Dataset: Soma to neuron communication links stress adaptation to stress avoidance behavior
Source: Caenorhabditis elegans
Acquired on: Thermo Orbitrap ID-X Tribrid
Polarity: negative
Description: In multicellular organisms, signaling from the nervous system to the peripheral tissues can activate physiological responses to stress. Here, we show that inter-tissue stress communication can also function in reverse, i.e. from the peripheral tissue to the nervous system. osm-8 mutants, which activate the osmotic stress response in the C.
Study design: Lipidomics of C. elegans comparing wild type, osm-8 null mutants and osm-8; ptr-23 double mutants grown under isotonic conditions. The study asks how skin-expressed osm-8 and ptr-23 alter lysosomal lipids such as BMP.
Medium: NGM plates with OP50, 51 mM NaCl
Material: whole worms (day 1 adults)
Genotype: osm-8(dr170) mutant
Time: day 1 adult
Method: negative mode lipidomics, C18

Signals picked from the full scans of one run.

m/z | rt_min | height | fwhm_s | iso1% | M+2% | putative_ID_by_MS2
274.0390 | 0.66 | 4.0e5 | 7 | - | - |
314.0800 | 0.66 | 3.8e5 | 5 | 18 | 34 |
265.1480 | 0.66 | 3.0e5 | 5 | - | - |
353.0133 | 0.69 | 3.0e5 | 6 | - | - |
306.0593 | 0.71 | 2.5e5 | 11 | - | - |
305.0229 | 0.74 | 1.0e6 | 6 | - | - |
387.0258 | 0.74 | 6.9e5 | 5 | - | - |
303.0849 | 0.76 | 4.2e6 | 8 | 15 | - |
338.1244 | 0.76 | 7.6e5 | 8 | 19 | - | C16H20NO7-
278.1033 | 0.76 | 5.2e5 | 8 | 21 | - |
385.0877 | 0.76 | 4.4e5 | 8 | - | - |
351.2034 | 0.79 | 6.3e5 | 8 | 17 | - |
465.1527 | 0.79 | 3.0e5 | 8 | - | - |
500.1922 | 0.79 | 3.0e5 | 6 | - | - |
465.1071 | 0.79 | 2.5e5 | 6 | - | - |
539.1259 | 0.81 | 2.9e5 | 8 | - | - |
635.2857 | 0.81 | 2.8e5 | 8 | - | - |
457.1613 | 0.84 | 4.9e5 | 6 | 23 | - |
271.1914 | 0.84 | 3.9e5 | 9 | - | - | C15H27O4-
279.1236 | 0.84 | 3.8e5 | 15 | 17 | - | C15H19O5-
274.1811 | 0.84 | 3.3e5 | 8 | 15 | - |
253.1444 | 0.84 | 3.2e5 | 29 | 17 | - |
331.2125 | 0.84 | 2.9e5 | 9 | 20 | - | C17H31O6-
299.0263 | 0.87 | 3.0e6 | 9 | 3 | 13 |
300.0255 | 0.87 | 5.2e5 | 9 | - | - |
256.1917 | 0.87 | 2.4e5 | 11 | - | - | C14H26NO3-
294.0693 | 0.92 | 2.6e5 | 9 | - | - |
311.0807 | 0.92 | 2.6e5 | 9 | - | - |
293.0701 | 0.94 | 1.9e6 | 9 | 7 | 9 |
358.9928 | 0.97 | 5.5e5 | 14 | - | - |
309.1705 | 0.97 | 3.5e5 | 18 | 17 | - | C17H25O5-
373.0449 | 0.99 | 1.6e6 | 15 | - | - |
374.0437 | 0.99 | 4.3e5 | 12 | - | - |
377.0034 | 0.99 | 4.0e5 | 12 | 17 | 18 |
465.2348 | 0.99 | 3.3e5 | 14 | 21 | - |
313.0970 | 1.02 | 6.5e5 | 17 | 18 | - |
277.1444 | 1.02 | 6.5e5 | 8 | 18 | - | C16H21O4-
375.0417 | 1.02 | 2.7e5 | 14 | - | - |
317.1393 | 1.04 | 3.5e5 | 8 | - | - |
293.1757 | 1.09 | 2.3e6 | 12 | 21 | - |
374.2445 | 1.09 | 2.2e6 | 11 | 21 | - |
265.1478 | 1.09 | 1.2e6 | 14 | 17 | - |
434.2656 | 1.09 | 1.1e6 | 11 | 24 | - |
261.1494 | 1.09 | 4.3e5 | 14 | - | - | C16H21O3-
437.2400 | 1.09 | 3.8e5 | 8 | - | - |
389.1813 | 1.09 | 3.2e5 | 24 | - | - | C18H29O9-
297.1065 | 1.09 | 2.7e5 | 9 | - | - |
445.0658 | 1.09 | 2.4e5 | 17 | - | - |
299.0814 | 1.14 | 5.3e5 | 9 | - | - |
287.1863 | 1.14 | 4.2e5 | 12 | 20 | - |
328.1665 | 1.14 | 3.5e5 | 11 | - | - |
263.1650 | 1.14 | 3.0e5 | 12 | - | - | C16H23O3-
473.2353 | 1.17 | 5.3e5 | 11 | 30 | - |
300.0256 | 1.17 | 3.9e5 | 12 | - | - |
489.2127 | 1.17 | 3.3e5 | 12 | 42 | - |
285.2070 | 1.17 | 2.9e5 | 27 | - | - | C16H29O4-
283.1914 | 1.17 | 2.6e5 | 34 | - | - |
371.1714 | 1.17 | 2.6e5 | 12 | - | - |
473.2178 | 1.19 | 7.5e7 | 12 | 28 | 5 |
367.0886 | 1.19 | 1.8e6 | 24 | 7 | 16 |
459.2021 | 1.19 | 1.2e6 | 12 | 38 | - | C25H31O8-
449.1732 | 1.19 | 9.8e5 | 14 | 29 | 31 |
433.0116 | 1.19 | 8.2e5 | 17 | 29 | 23 |
333.1553 | 1.19 | 4.3e5 | 14 | 21 | - | C15H25O8-
887.4212 | 1.19 | 4.0e5 | 12 | 55 | - |
329.1604 | 1.19 | 3.8e5 | 21 | 19 | - |
535.2325 | 1.19 | 2.9e5 | 11 | 45 | - |
293.0866 | 1.19 | 2.8e5 | 9 | - | - |
311.2227 | 1.19 | 2.6e5 | 15 | - | - |
275.1499 | 1.19 | 2.5e5 | 21 | - | - |
445.1993 | 1.22 | 3.0e6 | 14 | 22 | - |
448.1739 | 1.22 | 6.8e5 | 12 | - | - |
309.1194 | 1.22 | 6.1e5 | 9 | - | - |
289.1292 | 1.22 | 5.2e5 | 15 | - | - |
368.0881 | 1.22 | 2.9e5 | 21 | - | - |
371.0472 | 1.22 | 2.9e5 | 12 | - | - |
407.1918 | 1.22 | 2.7e5 | 17 | - | - |
492.2728 | 1.22 | 2.7e5 | 8 | - | - |
391.1971 | 1.22 | 2.6e5 | 17 | 26 | - |
421.1549 | 1.25 | 3.6e5 | 15 | 27 | 40 |
436.2466 | 1.27 | 2.6e5 | 9 | - | - |
313.0970 | 1.30 | 1.1e6 | 11 | 14 | 13 |
293.1245 | 1.35 | 2.5e6 | 11 | 10 | 6 |
265.1477 | 1.37 | 1.6e6 | 8 | 11 | 5 |
359.0472 | 1.48 | 8.6e5 | 12 | - | - |
293.1393 | 1.53 | 9.4e5 | 14 | 15 | - | C16H21O5-
361.1324 | 1.60 | 5.8e5 | 14 | 13 | 12 |
313.0783 | 1.60 | 2.6e5 | 14 | - | - |
353.0910 | 1.68 | 6.6e5 | 11 | 7 | 11 |
293.0701 | 1.68 | 2.6e5 | 11 | - | - |
441.1074 | 1.78 | 4.0e5 | 18 | 24 | - |
314.2336 | 1.81 | 3.4e5 | 12 | 21 | - |
498.2623 | 1.83 | 8.3e5 | 8 | 26 | 4 | LPE 20:5, C25H42NO7P [M-H]-
600.3305 | 1.83 | 7.0e5 | 12 | 34 | 8 |
271.2277 | 1.83 | 3.8e5 | 17 | 15 | - |
323.1171 | 1.88 | 9.2e5 | 12 | 12 | 11 |
383.1381 | 1.88 | 4.6e5 | 12 | - | - |
269.2121 | 1.91 | 6.0e5 | 46 | 19 | - | C16H29O3-
293.1795 | 2.14 | 2.5e5 | 6 | - | - |
328.2492 | 2.16 | 1.6e6 | 11 | 20 | - | C18H34NO4-
373.0449 | 2.21 | 1.9e6 | 12 | 24 | 15 |
473.2827 | 2.21 | 4.1e5 | 23 | - | - |
316.2492 | 2.21 | 2.8e5 | 11 | 24 | - |
435.1513 | 2.24 | 4.1e5 | 15 | 22 | 14 |
307.1222 | 2.31 | 3.5e6 | 14 | 10 | 9 |
291.0909 | 2.31 | 5.8e5 | 12 | - | - |
308.1216 | 2.31 | 4.2e5 | 14 | 15 | - |
367.0887 | 2.36 | 5.0e5 | 26 | 18 | 13 |
500.2779 | 2.39 | 3.4e5 | 8 | 29 | - |
540.3305 | 2.39 | 2.8e5 | 9 | 31 | - |
489.2681 | 2.42 | 2.8e5 | 8 | 25 | - |
476.2779 | 2.47 | 1.9e6 | 6 | 25 | 3 | C23H44NO7P [M-H]-
354.2647 | 2.49 | 2.7e5 | 12 | 25 | - |
578.3461 | 2.52 | 5.8e5 | 11 | 29 | - |
506.2884 | 2.59 | 2.5e5 | 9 | 30 | - | C24H45NO8P-
271.2278 | 2.67 | 4.4e5 | 14 | 14 | - | C16H31O3-
299.2590 | 2.72 | 4.5e5 | 23 | 22 | - |
342.2647 | 2.75 | 2.9e6 | 11 | 20 | 2 | C19H36NO4-
464.2779 | 2.80 | 1.5e6 | 8 | 25 | - |
502.2935 | 2.82 | 5.8e5 | 6 | 26 | - | LPE 20:3, C25H46NO7P [M-H]-
566.3461 | 2.85 | 1.6e6 | 9 | 31 | 5 | C27H53NO9P-
536.2990 | 2.85 | 5.1e5 | 8 | 23 | - |
439.2850 | 2.87 | 2.5e6 | 32 | 30 | - | C28H39O4-
435.1512 | 2.90 | 1.1e6 | 11 | 20 | 11 |
264.1603 | 2.90 | 2.5e5 | 24 | 16 | - |
301.1660 | 2.95 | 1.4e7 | 11 | 12 | 7 |
361.1869 | 2.95 | 7.3e6 | 11 | 12 | 7 | C17H29O8-
302.1653 | 2.95 | 9.4e5 | 11 | 18 | 9 |
347.1711 | 2.95 | 5.5e5 | 14 | 15 | - | C16H27O8-
362.1871 | 2.95 | 3.2e5 | 12 | 39 | 16 |
380.2803 | 2.95 | 3.1e5 | 12 | 30 | - |
473.2824 | 3.03 | 1.6e6 | 8 | 33 | 6 |
464.2779 | 3.03 | 8.5e5 | 8 | 22 | - | LPE 17:1, C22H44NO7P [M-H]-
435.2749 | 3.05 | 3.4e5 | 18 | 33 | - | C25H39O6-
580.3616 | 3.05 | 2.9e5 | 9 | - | - | C28H55NO9P-
365.2119 | 3.08 | 4.9e5 | 11 | 26 | - |
427.1098 | 3.18 | 7.1e5 | 12 | 21 | 11 |
356.2803 | 3.20 | 5.0e5 | 11 | 24 | - | C20H38NO4-
478.2936 | 3.23 | 1.5e7 | 6 | 26 | 4 | C23H46NO7P [M-H]-
314.2699 | 3.23 | 1.7e6 | 11 | 24 | - | C18H36NO3-
374.2908 | 3.23 | 1.6e6 | 11 | 22 | - | C20H40NO5-
560.2966 | 3.23 | 4.2e5 | 8 | - | - |
1006.6842 | 3.23 | 2.7e5 | 6 | 47 | - |
275.2015 | 3.25 | 8.5e5 | 11 | 19 | - |
580.3617 | 3.28 | 1.9e6 | 9 | 28 | 6 |
441.2027 | 3.28 | 5.4e5 | 6 | 31 | - |
587.4056 | 3.30 | 1.2e7 | 9 | 31 | 6 |
452.2778 | 3.30 | 1.2e6 | 8 | 32 | - | LPE 16:0, C21H44NO7P [M-H]-
586.3994 | 3.30 | 7.5e5 | 8 | - | - |
669.4084 | 3.30 | 3.3e5 | 11 | 39 | - |
1115.7970 | 3.30 | 3.2e5 | 6 | 39 | - |
299.2015 | 3.35 | 9.0e5 | 11 | 21 | - |
678.3982 | 3.40 | 3.6e5 | 14 | 38 | - |
485.3375 | 3.43 | 4.5e6 | 8 | 25 | - |
478.2936 | 3.43 | 4.5e6 | 6 | 27 | 5 | LPE 18:1, C23H46NO7P [M-H]-
484.3311 | 3.46 | 3.1e5 | 6 | - | - |
475.3273 | 3.48 | 3.0e6 | 9 | 29 | 4 |
506.2885 | 3.48 | 1.5e6 | 8 | 28 | - | C24H45NO8P-
251.2015 | 3.51 | 4.2e5 | 9 | 20 | - |
504.3092 | 3.51 | 3.4e5 | 9 | - | - | LPE 20:2, C25H48NO7P [M-H]-
568.3618 | 3.53 | 4.0e5 | 8 | 29 | - |
509.1701 | 3.53 | 4.0e5 | 15 | 30 | 20 |
421.1537 | 3.58 | 7.7e5 | 12 | - | - |
451.2006 | 3.58 | 4.6e5 | 9 | - | - |
255.1964 | 3.58 | 4.5e5 | 62 | 21 | - |
391.1794 | 3.58 | 4.1e5 | 8 | - | - |
313.2384 | 3.58 | 2.6e5 | 27 | - | - | C18H33O4-
301.2173 | 3.61 | 4.1e7 | 9 | 22 | 2 |
383.2201 | 3.61 | 1.2e6 | 9 | 20 | - |
257.2273 | 3.61 | 1.0e6 | 9 | 25 | - |
648.3878 | 3.61 | 2.7e5 | 6 | - | - |
466.2936 | 3.63 | 2.3e6 | 6 | 24 | 5 | LPE 17:0, C22H46NO7P [M-H]-
301.2286 | 3.63 | 3.5e5 | 6 | - | - |
327.2540 | 3.63 | 3.0e5 | 29 | 24 | - | C19H35O4-
404.3014 | 3.66 | 1.1e6 | 8 | 23 | - | C21H42NO6-
312.2542 | 3.66 | 9.5e5 | 8 | 15 | - | C18H34NO3-
344.2803 | 3.66 | 3.5e5 | 8 | - | - |
297.2434 | 3.68 | 1.1e6 | 96 | 20 | - | C18H33O3-
339.2901 | 3.68 | 6.6e5 | 44 | 23 | - | C21H39O3-
748.4396 | 3.68 | 2.8e5 | 8 | 43 | - |
299.2590 | 3.71 | 6.0e5 | 12 | 20 | - |
695.3113 | 3.73 | 1.2e7 | 8 | 38 | 8 |
698.2859 | 3.73 | 5.2e5 | 9 | 39 | - |
289.2172 | 3.73 | 3.8e5 | 8 | - | - |
369.3007 | 3.73 | 3.6e5 | 35 | 26 | - | C22H41O4-
411.3476 | 3.73 | 3.3e5 | 30 | 32 | - | C25H47O4-
405.2221 | 3.73 | 3.2e5 | 6 | - | - |
341.2694 | 3.78 | 4.7e6 | 8 | 23 | - | C20H37O4-
277.2172 | 3.78 | 4.4e6 | 9 | 21 | - |
503.2137 | 3.78 | 4.6e5 | 8 | 37 | - |
358.2959 | 3.78 | 3.7e5 | 6 | - | - |
594.3774 | 3.81 | 2.0e6 | 8 | 34 | - |
381.3371 | 3.81 | 6.9e5 | 30 | - | - |
548.4165 | 3.81 | 3.8e5 | 6 | - | - |
369.2432 | 3.86 | 6.3e5 | 8 | 31 | - |
265.2171 | 3.86 | 5.4e5 | 11 | 17 | - |
692.4138 | 3.86 | 4.3e5 | 11 | 37 | - |
492.3092 | 3.91 | 1.6e6 | 6 | 24 | - |
441.1075 | 3.91 | 5.0e5 | 15 | 26 | - |
509.1701 | 3.94 | 4.2e5 | 9 | 28 | - |
303.2329 | 3.96 | 6.2e6 | 15 | 22 | 2 | C20H32O2 [M-H]-
431.3164 | 3.99 | 2.5e5 | 6 | - | - | C27H43O4-
253.2172 | 4.01 | 2.5e6 | 8 | 16 | - | C16H29O2-
461.3117 | 4.01 | 3.7e5 | 9 | 26 | - | C24H45O8-
435.1513 | 4.06 | 5.3e5 | 9 | 16 | - |
401.2905 | 4.06 | 3.2e5 | 14 | 29 | - | C22H41O6-
375.1846 | 4.09 | 4.6e6 | 11 | 12 | 11 |
376.1846 | 4.09 | 3.8e5 | 14 | 25 | 22 |
452.3144 | 4.09 | 2.4e5 | 6 | - | - |
480.3093 | 4.11 | 3.2e6 | 8 | 25 | - |
489.3430 | 4.11 | 1.2e6 | 8 | 27 | - |
279.2329 | 4.24 | 1.1e7 | 8 | 17 | 2 |
361.2357 | 4.24 | 3.1e5 | 8 | - | - |
389.2906 | 4.29 | 1.6e6 | 8 | 22 | - |
478.3299 | 4.29 | 6.4e5 | 8 | 26 | - | C24H49NO6P-
422.3501 | 4.37 | 3.3e6 | 8 | 26 | - |
415.3062 | 4.37 | 5.5e5 | 15 | - | - | C23H43O6-
503.2138 | 4.42 | 1.2e6 | 9 | 33 | 12 |
359.1532 | 4.42 | 2.9e5 | 8 | - | - |
464.3143 | 4.49 | 2.6e6 | 6 | 24 | - | C23H47NO6P-
396.2176 | 4.49 | 1.7e6 | 6 | 24 | - |
305.2485 | 4.52 | 5.5e6 | 8 | 21 | - |
367.2275 | 4.55 | 3.8e5 | 8 | 24 | - |
466.3299 | 4.57 | 3.2e6 | 6 | 26 | - |
494.3248 | 4.57 | 3.6e5 | 6 | - | - | LPE 19:0, C24H50NO7P [M-H]-
267.2329 | 4.60 | 1.2e7 | 8 | 18 | 2 |
349.2357 | 4.60 | 4.0e5 | 8 | - | - | C19H34NaO4-
351.2326 | 4.62 | 1.6e6 | 8 | 27 | - |
449.2032 | 4.62 | 3.5e5 | 9 | 22 | - |
943.3728 | 4.70 | 3.7e5 | 8 | 69 | 15 |
313.0783 | 4.70 | 2.5e5 | 11 | - | - |
293.2485 | 4.72 | 2.4e5 | 9 | - | - |
495.1724 | 4.85 | 8.3e5 | 15 | 25 | - |
423.3840 | 4.85 | 5.7e5 | 26 | - | - |
255.2443 | 4.85 | 4.4e5 | 9 | - | - |
461.2387 | 4.85 | 2.9e5 | 11 | - | - |
255.2329 | 4.87 | 2.0e8 | 8 | 16 | 1 |
337.2359 | 4.87 | 3.8e6 | 9 | 19 | - |
511.4728 | 4.87 | 1.4e6 | 6 | 36 | - | C32H63O4-
273.1342 | 4.87 | 6.4e5 | 21 | 21 | - | C13H21O6-
419.2386 | 4.87 | 5.7e5 | 9 | 17 | 15 |
317.1604 | 4.87 | 5.4e5 | 699 | 21 | - | C15H25O7-
273.0979 | 4.87 | 4.8e5 | 20 | - | - | C12H17O7-
345.1551 | 4.87 | 4.2e5 | 35 | 22 | - | C16H25O8-
433.2075 | 4.87 | 3.5e5 | 14 | 21 | - |
287.1135 | 4.87 | 3.2e5 | 151 | - | - | C13H19O7-
417.2126 | 4.87 | 2.7e5 | 64 | - | - | C20H33O9-
413.2215 | 4.87 | 2.7e5 | 6 | - | - |
430.1130 | 4.87 | 2.7e5 | 6 | - | - |
357.1915 | 4.87 | 2.6e5 | 62 | - | - | C18H29O7-
403.1970 | 4.87 | 2.6e5 | 18 | 27 | - | C19H31O9-
431.1929 | 4.87 | 2.5e5 | 14 | - | - |
484.2129 | 4.87 | 2.5e5 | 8 | - | - |
331.1397 | 4.90 | 4.2e5 | 979 | - | - | C15H23O8-
489.3430 | 4.95 | 4.4e5 | 11 | 27 | - |
281.2485 | 4.98 | 3.3e7 | 8 | 18 | 2 | C18H33O2-
363.2513 | 4.98 | 1.0e6 | 8 | 23 | - | C20H36NaO4-
429.3218 | 5.05 | 2.5e5 | 9 | 31 | - | C24H45O6-
508.3405 | 5.13 | 5.3e5 | 8 | 35 | - | LPE 20:0, C25H52NO7P [M-H]-
307.2641 | 5.23 | 7.7e5 | 8 | 18 | - |
269.2485 | 5.31 | 3.6e6 | 9 | 18 | - |
417.3219 | 5.38 | 1.3e7 | 8 | 25 | 3 |
393.2773 | 5.38 | 3.0e5 | 8 | 29 | - |
269.2485 | 5.51 | 3.2e6 | 9 | 18 | 1 |
295.2641 | 5.58 | 9.8e5 | 9 | 24 | - |
813.4703 | 5.58 | 7.6e5 | 8 | 52 | 15 |
522.3563 | 5.76 | 2.8e5 | 8 | 35 | - | LPE 21:0, C26H54NO7P [M-H]-
283.2604 | 5.81 | 3.1e5 | 14 | - | - |
295.2642 | 5.84 | 1.2e7 | 8 | 20 | 2 |
377.2670 | 5.84 | 4.2e5 | 8 | - | - | C21H38NaO4-
506.2428 | 6.04 | 3.8e5 | 9 | 34 | 11 |
479.2236 | 6.04 | 3.7e5 | 8 | 27 | 44 |
443.2472 | 6.07 | 1.6e7 | 9 | 21 | 9 |
525.2501 | 6.07 | 3.1e5 | 9 | 43 | - |
858.5277 | 6.09 | 7.4e5 | 9 | 54 | 20 | PC 38:9, C46H74NO8P [M+CH3COO]-
283.2779 | 6.24 | 2.9e5 | 11 | - | - |
375.1657 | 6.24 | 2.8e5 | 763 | - | - | C17H27O9-
283.2642 | 6.27 | 1.6e8 | 9 | 18 | 1 |
365.2669 | 6.27 | 4.3e6 | 9 | 25 | - | C20H38NaO4-
567.5355 | 6.27 | 2.0e6 | 6 | 30 | - | C36H71O4-
447.2699 | 6.27 | 6.1e5 | 11 | 26 | 9 |
373.1865 | 6.27 | 3.8e5 | 73 | - | - | C18H29O8-
589.5173 | 6.27 | 3.6e5 | 9 | 60 | - |
477.2339 | 6.27 | 2.5e5 | 9 | - | - |
283.2561 | 6.29 | 1.0e6 | 9 | 25 | - |
401.3268 | 6.29 | 2.4e5 | 8 | - | - |
309.2797 | 6.32 | 6.5e5 | 8 | 19 | - |
815.4859 | 6.37 | 2.6e5 | 8 | 51 | - |
834.5282 | 6.50 | 2.7e5 | 11 | 43 | 18 | PC 36:7, C44H74NO8P [M+CH3COO]-
884.5433 | 6.63 | 6.0e6 | 9 | 58 | 17 | PC 40:10, C48H76NO8P [M+CH3COO]-
966.5460 | 6.63 | 3.7e5 | 11 | 62 | 25 |
538.4110 | 6.68 | 5.0e6 | 8 | 33 | 7 |
791.4858 | 6.68 | 3.3e5 | 9 | 56 | - | PG 38:7, C44H73O10P [M-H]-
620.4139 | 6.68 | 3.1e5 | 8 | 33 | - |
564.3440 | 6.78 | 4.4e6 | 9 | 36 | 7 |
346.1769 | 6.78 | 1.7e6 | 9 | 19 | - |
517.2658 | 6.78 | 5.0e5 | 11 | 30 | 12 |
845.5058 | 6.80 | 3.2e5 | 9 | 52 | 13 |
563.2351 | 6.96 | 2.6e5 | 9 | 39 | - |
860.5434 | 7.06 | 2.5e6 | 9 | 52 | 16 | PC 38:8, C46H76NO8P [M+CH3COO]-
297.2798 | 7.16 | 7.0e5 | 11 | 23 | - |
563.2351 | 7.21 | 5.0e5 | 14 | 38 | 13 |
848.5435 | 7.21 | 3.7e5 | 11 | 53 | 14 | PC 37:7, C45H76NO8P [M+CH3COO]-
425.3633 | 7.26 | 1.2e6 | 8 | 25 | - | C26H49O4-
779.4858 | 7.29 | 4.9e5 | 8 | 54 | 11 |
886.5591 | 7.31 | 2.1e6 | 11 | 57 | 16 | PC 40:9, C48H78NO8P [M+CH3COO]-
855.5015 | 7.36 | 2.4e5 | 8 | 45 | - | PI 36:5, C45H77O13P [M-H]-
881.5171 | 7.41 | 1.9e6 | 8 | 54 | 15 | PI 38:6, C47H79O13P [M-H]-
810.5282 | 7.46 | 4.4e5 | 8 | 46 | 18 | C42H74NO8P [M+CH3COO]-
409.3108 | 7.51 | 9.2e5 | 8 | 35 | - |
836.5435 | 7.64 | 1.1e6 | 14 | 47 | 14 | PC 36:6, C44H76NO8P [M+CH3COO]-
886.5591 | 7.67 | 2.7e6 | 9 | 57 | 16 | PC 40:9, C48H78NO8P [M+CH3COO]-
968.5620 | 7.67 | 2.5e5 | 9 | 60 | 22 |
793.5018 | 7.82 | 1.0e6 | 8 | 55 | 15 |
862.5591 | 8.05 | 4.1e6 | 12 | 51 | 16 | PC 38:7, C46H78NO8P [M+CH3COO]-
944.5619 | 8.05 | 3.6e5 | 14 | 53 | 17 |
888.5747 | 8.05 | 2.5e5 | 9 | 58 | - | C48H80NO8P [M+CH3COO]-
824.5439 | 8.10 | 2.0e6 | 9 | 52 | 14 | PC 35:5, C43H76NO8P [M+CH3COO]-
774.5283 | 8.10 | 2.6e5 | 12 | 44 | - | PC 31:2, C39H74NO8P [M+CH3COO]-
337.3112 | 8.12 | 2.8e5 | 9 | 18 | - |
820.5126 | 8.15 | 4.0e5 | 8 | 52 | - | C45H75NO10P-
311.2956 | 8.17 | 3.9e6 | 8 | 20 | 2 |
812.5440 | 8.17 | 3.8e5 | 12 | 54 | 12 |
869.5173 | 8.25 | 5.2e5 | 8 | 48 | 15 | PI 37:5, C46H79O13P [M-H]-
437.3997 | 8.25 | 4.9e5 | 9 | 30 | - |
382.3324 | 8.30 | 3.4e5 | 8 | 25 | - |
888.5746 | 8.50 | 2.3e6 | 12 | 54 | 17 | PC 40:8, C48H80NO8P [M+CH3COO]-
838.5591 | 8.55 | 7.9e5 | 37 | 56 | - | PC 36:5, C44H78NO8P [M+CH3COO]-
760.4914 | 8.58 | 4.8e5 | 8 | 50 | - | PE 38:7, C43H72NO8P [M-H]-
566.4424 | 8.61 | 3.2e6 | 8 | 36 | 7 |
895.5328 | 8.61 | 9.9e5 | 8 | 59 | 18 | PI 39:6, C48H81O13P [M-H]-
800.5438 | 8.61 | 5.9e5 | 12 | 46 | 16 | PC 33:3, C41H76NO8P [M+CH3COO]-
722.4759 | 8.63 | 2.6e5 | 9 | 36 | - | PE 35:5, C40H70NO8P [M-H]-
757.5016 | 8.68 | 2.5e5 | 9 | 47 | - | PG 35:3, C41H75O10P [M-H]-
808.5124 | 8.71 | 2.5e5 | 8 | 57 | - |
864.5746 | 8.83 | 1.2e6 | 9 | 52 | 17 | PC 38:6, C46H80NO8P [M+CH3COO]-
577.2329 | 8.83 | 2.5e5 | 9 | 37 | - |
850.5590 | 8.86 | 5.0e6 | 9 | 55 | 16 | PC 37:6, C45H78NO8P [M+CH3COO]-
932.5622 | 8.86 | 3.7e5 | 11 | 55 | 21 | C49H84NNaO12P-
747.5651 | 8.91 | 2.8e5 | 9 | 46 | 12 |
888.5748 | 8.94 | 3.7e5 | 8 | 58 | - | PC 40:8, C48H80NO8P [M+CH3COO]-
788.5438 | 8.96 | 4.2e5 | 11 | 53 | 12 | PC 32:2, C40H76NO8P [M+CH3COO]-
807.5172 | 9.09 | 5.7e5 | 8 | 52 | 19 | PG 39:6, C45H77O10P [M-H]-
826.5594 | 9.11 | 8.4e5 | 11 | - | - |
828.5618 | 9.16 | 9.9e5 | 9 | 45 | 13 |
814.5594 | 9.21 | 9.6e5 | 11 | 50 | 15 | PC 34:3, C42H78NO8P [M+CH3COO]-
965.5356 | 9.21 | 3.4e5 | 8 | 50 | 19 |
776.5437 | 9.21 | 2.8e5 | 11 | 50 | - |
883.5327 | 9.24 | 5.0e6 | 8 | 54 | 14 |
453.3946 | 9.27 | 4.3e5 | 9 | 33 | - |
325.3111 | 9.32 | 9.4e5 | 11 | 24 | - |
771.5172 | 9.32 | 3.8e5 | 8 | 45 | 15 |
890.5904 | 9.37 | 4.8e5 | 9 | 59 | 19 | PC 40:7, C48H82NO8P [M+CH3COO]-
788.5437 | 9.37 | 4.2e5 | 8 | 50 | 13 | PC 32:2, C40H76NO8P [M+CH3COO]-
629.5359 | 9.37 | 3.1e5 | 8 | 43 | - |
826.5593 | 9.44 | 1.7e6 | 11 | 45 | - |
838.5590 | 9.44 | 1.0e6 | 9 | 56 | 13 | PC 36:5, C44H78NO8P [M+CH3COO]-
748.4913 | 9.44 | 6.4e5 | 8 | 41 | 9 | PE 37:6, C42H72NO8P [M-H]-
745.5018 | 9.47 | 2.9e5 | 8 | 45 | - | PG 34:2, C40H75O10P [M-H]-
864.5746 | 9.54 | 8.5e6 | 11 | 55 | 17 | PC 38:6, C46H80NO8P [M+CH3COO]-
946.5773 | 9.54 | 4.5e5 | 14 | 60 | 18 |
814.5594 | 9.57 | 5.2e5 | 11 | 51 | 11 | PC 34:3, C42H78NO8P [M+CH3COO]-
840.5746 | 9.67 | 1.4e6 | 18 | 53 | 17 |
798.5279 | 9.67 | 2.8e5 | 8 | 36 | - |
792.5175 | 9.67 | 2.5e5 | 8 | 44 | - |
740.5456 | 9.70 | 9.8e6 | 8 | 40 | 10 |
739.5394 | 9.70 | 6.6e5 | 8 | - | - |
822.5487 | 9.70 | 3.8e5 | 9 | 41 | - |
852.5746 | 9.72 | 1.1e6 | 11 | 50 | 16 | PC 37:5, C45H80NO8P [M+CH3COO]-
802.5593 | 9.72 | 1.0e6 | 12 | 57 | 16 | PC 33:2, C41H78NO8P [M+CH3COO]-
776.5439 | 9.82 | 3.4e5 | 9 | 50 | - | PC 31:1, C39H76NO8P [M+CH3COO]-
712.4915 | 9.82 | 2.5e5 | 9 | 42 | - | PE 34:3, C39H72NO8P [M-H]-
890.5903 | 9.92 | 6.8e5 | 14 | 51 | 17 | PC 40:7, C48H82NO8P [M+CH3COO]-
724.4916 | 10.05 | 3.4e5 | 11 | 47 | 15 | PE 35:4, C40H72NO8P [M-H]-
736.4916 | 10.08 | 2.9e6 | 9 | 42 | 11 |
802.5593 | 10.08 | 2.1e6 | 11 | 46 | 13 | PC 33:2, C41H78NO8P [M+CH3COO]-
822.5280 | 10.10 | 4.4e5 | 9 | 55 | 17 |
585.3286 | 10.15 | 1.4e7 | 9 | 42 | 12 |
762.5070 | 10.15 | 4.6e6 | 11 | 50 | 12 |
840.5747 | 10.15 | 1.8e6 | 11 | 51 | 14 |
759.5172 | 10.15 | 8.2e5 | 9 | 38 | 14 | PG 35:2, C41H77O10P [M-H]-
648.3240 | 10.15 | 4.7e5 | 9 | 40 | 15 |
844.5098 | 10.15 | 2.7e5 | 11 | 59 | - |
724.5143 | 10.23 | 2.9e5 | 9 | 45 | - |
852.5747 | 10.26 | 1.8e6 | 11 | 58 | 13 | PC 37:5, C45H80NO8P [M+CH3COO]-
828.5750 | 10.28 | 9.5e5 | 12 | 51 | 14 | PC 35:3, C43H80NO8P [M+CH3COO]-
719.4886 | 10.28 | 8.2e5 | 11 | 52 | 13 |
861.5484 | 10.28 | 4.7e5 | 9 | 48 | 18 | PI 36:2, C45H83O13P [M-H]-
750.5068 | 10.28 | 3.3e5 | 12 | 49 | 13 | PE 37:5, C42H74NO8P [M-H]-
700.4916 | 10.36 | 4.3e5 | 9 | 44 | 9 | PE 33:2, C38H72NO8P [M-H]-
866.5903 | 10.43 | 2.4e6 | 12 | 59 | 16 | PC 38:5, C46H82NO8P [M+CH3COO]-
948.5931 | 10.43 | 2.5e5 | 12 | 71 | 22 |
738.5074 | 10.43 | 2.5e5 | 17 | 40 | - | PE 36:4, C41H74NO8P [M-H]-
674.4760 | 10.48 | 5.4e5 | 8 | 40 | 9 | PE 31:1, C36H70NO8P [M-H]-
786.5279 | 10.53 | 3.7e5 | 9 | 41 | 36 |
339.3265 | 10.59 | 1.9e6 | 9 | 26 | - |
790.5595 | 10.59 | 1.1e6 | 12 | 48 | 14 | PC 32:1, C40H78NO8P [M+CH3COO]-
910.5778 | 10.59 | 2.7e5 | 12 | 62 | - |
828.5749 | 10.61 | 4.5e6 | 11 | 53 | 13 |
885.5485 | 10.61 | 3.2e5 | 9 | 44 | 23 |
